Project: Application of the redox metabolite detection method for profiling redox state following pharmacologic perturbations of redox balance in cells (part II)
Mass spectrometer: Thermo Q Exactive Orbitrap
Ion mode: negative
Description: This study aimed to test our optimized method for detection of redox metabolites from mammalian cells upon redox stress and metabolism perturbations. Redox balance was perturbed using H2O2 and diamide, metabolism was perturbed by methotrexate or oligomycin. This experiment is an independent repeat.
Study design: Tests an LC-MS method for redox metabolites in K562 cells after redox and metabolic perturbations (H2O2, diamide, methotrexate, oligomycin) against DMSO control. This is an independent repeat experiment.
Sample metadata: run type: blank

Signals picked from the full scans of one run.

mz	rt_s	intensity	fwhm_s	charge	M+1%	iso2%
260.880	80	2.7e4	4	-	-	-
240.059	80	2.7e4	7	-	-	-
485.278	80	2.1e4	4	-	-	-
252.091	80	2.1e4	11	-	-	-
236.078	80	1.9e4	11	-	-	-
299.187	81	2.0e4	9	-	-	-
212.835	82	3.7e4	9	-	-	-
105.989	82	3.5e4	9	-	-	-
103.004	82	3.0e4	15	-	-	-
220.887	82	2.8e4	4	-	-	-
225.161	82	2.8e4	7	-	-	-
328.169	82	2.7e4	11	-	-	-
514.325	82	2.3e4	7	-	-	-
221.150	82	2.2e4	4	-	-	-
297.280	82	2.1e4	4	-	-	-
273.917	84	3.9e4	15	-	-	-
140.072	84	3.8e4	35	-	-	-
254.221	84	3.2e4	28	-	-	-
111.020	84	3.2e4	26	-	-	-
231.176	84	3.1e4	7	-	-	-
246.898	84	3.1e4	9	-	-	-
423.222	84	2.9e4	7	-	-	-
180.990	84	2.8e4	22	-	-	-
126.093	84	2.8e4	15	-	-	-
223.171	84	2.6e4	7	-	-	-
286.891	84	2.6e4	11	-	-	-
243.124	84	2.4e4	7	-	-	-
226.109	84	2.2e4	9	-	-	-
283.138	84	2.1e4	4	-	-	-
299.027	84	2.0e4	11	-	-	-
332.677	84	1.7e4	9	-	-	-
213.077	86	3.5e4	9	-	-	-
122.025	86	3.4e4	26	-	-	-
183.012	86	3.3e4	20	-	-	-
356.191	86	2.4e4	7	-	-	-
444.200	86	2.2e4	20	-	-	-
255.160	86	1.9e4	15	-	-	-
170.082	88	3.7e4	11	-	-	-
169.135	88	3.3e4	9	-	-	-
332.174	88	3.0e4	9	-	-	-
330.871	88	2.6e4	37	-	-	-
589.913	88	2.6e4	11	-	-	-
93.001	88	2.6e4	13	-	-	-
272.922	88	2.2e4	15	-	-	-
251.129	88	2.0e4	4	-	-	-
472.808	88	1.9e4	9	-	-	-
403.084	88	1.9e4	4	-	-	-
257.140	88	1.8e4	4	-	-	-
299.259	91	2.9e4	7	-	-	-
522.323	91	2.7e4	7	-	-	-
629.907	91	2.6e4	7	-	-	-
236.079	91	2.4e4	7	-	-	-
285.271	91	2.4e4	4	-	-	-
239.165	91	2.2e4	11	-	-	-
338.209	91	1.8e4	7	-	-	-
224.166	91	1.8e4	7	-	-	-
252.091	91	1.7e4	9	-	-	-
154.948	93	3.8e4	26	-	-	-
166.016	93	3.6e4	9	-	-	-
182.010	93	3.5e4	11	-	-	-
229.145	93	3.4e4	13	-	-	-
242.104	93	3.1e4	11	-	-	-
229.108	93	2.6e4	13	-	-	-
305.213	93	2.3e4	9	-	-	-
285.207	93	2.2e4	7	-	-	-
490.302	93	2.1e4	7	-	-	-
252.169	93	2.1e4	7	-	-	-
221.182	93	2.0e4	4	-	-	-
297.280	93	2.0e4	17	-	-	-
223.109	93	2.0e4	9	-	-	-
237.187	93	1.9e4	9	-	-	-
283.192	93	1.8e4	4	-	-	-
351.222	93	1.7e4	7	-	-	-
105.019	95	3.7e4	118	-	-	-
431.149	95	3.1e4	7	-	-	-
227.165	95	3.0e4	41	-	-	-
215.129	95	2.9e4	17	-	-	-
225.161	95	2.9e4	22	-	-	-
286.891	95	2.8e4	9	-	-	-
423.223	95	2.7e4	15	-	-	-
241.181	95	2.6e4	9	-	-	-
211.145	95	2.6e4	9	-	-	-
137.097	95	2.5e4	15	-	-	-
205.087	95	2.5e4	15	-	-	-
339.166	95	2.0e4	9	-	-	-
514.325	95	2.0e4	4	-	-	-
419.875	95	1.9e4	7	-	-	-
322.899	95	1.8e4	11	-	-	-
485.279	95	1.7e4	11	-	-	-
299.099	95	1.7e4	9	-	-	-
278.176	97	3.0e4	24	-	-	-
295.907	97	2.5e4	9	-	-	-
257.038	97	2.3e4	15	-	-	-
562.800	97	2.2e4	17	-	-	-
229.072	97	2.2e4	13	-	-	-
445.047	97	2.1e4	7	-	-	-
321.107	97	2.0e4	4	-	-	-
432.034	97	1.9e4	4	-	-	-
436.835	97	1.8e4	7	-	-	-
193.087	99	3.7e4	35	-	-	-
